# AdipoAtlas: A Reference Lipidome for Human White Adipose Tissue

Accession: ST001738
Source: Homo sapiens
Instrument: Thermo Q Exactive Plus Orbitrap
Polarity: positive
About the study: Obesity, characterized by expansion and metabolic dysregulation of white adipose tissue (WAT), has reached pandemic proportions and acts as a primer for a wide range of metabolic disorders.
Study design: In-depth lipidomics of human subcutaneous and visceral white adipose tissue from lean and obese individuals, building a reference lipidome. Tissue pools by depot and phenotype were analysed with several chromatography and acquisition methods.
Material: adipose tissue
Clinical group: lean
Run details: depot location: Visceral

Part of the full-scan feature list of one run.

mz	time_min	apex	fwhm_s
214.090	7.42	6.9e7	6
199.001	7.45	7.1e6	22
181.029	7.45	5.6e6	10
815.700	7.47	1.0e7	8
181.029	7.53	4.8e6	14
562.344	7.54	4.6e6	51
216.086	7.58	3.1e6	3
789.685	7.59	3.4e6	10
158.027	7.63	4.2e6	23
216.086	7.63	3.1e6	4
811.669	7.66	2.0e7	8
835.666	7.66	5.9e6	11
733.622	7.66	5.1e6	7
813.684	7.72	7.7e7	10
426.319	7.72	3.3e6	11
800.672	7.74	3.2e6	9
705.591	7.76	2.9e7	8
785.653	7.77	1.4e7	9
799.669	7.77	6.1e6	10
199.001	7.81	4.5e6	2
158.027	7.83	4.1e6	6
738.647	7.84	3.0e7	6
787.669	7.85	5.8e7	8
815.700	7.85	2.2e7	11
801.685	7.85	1.5e7	10
757.622	7.85	6.5e6	6
773.653	7.85	5.8e6	7
181.029	7.85	3.9e6	4
809.651	7.85	3.1e6	9
759.637	7.88	3.7e7	7
199.001	7.88	4.9e6	6
745.622	7.88	3.1e6	7
731.606	7.91	4.3e7	7
729.591	7.91	9.4e6	6
158.027	7.91	4.1e6	6
216.086	7.91	3.3e6	17
358.207	7.92	2.1e7	6
733.612	7.93	4.5e6	7
199.001	7.95	4.3e6	4
717.590	7.96	6.4e6	7
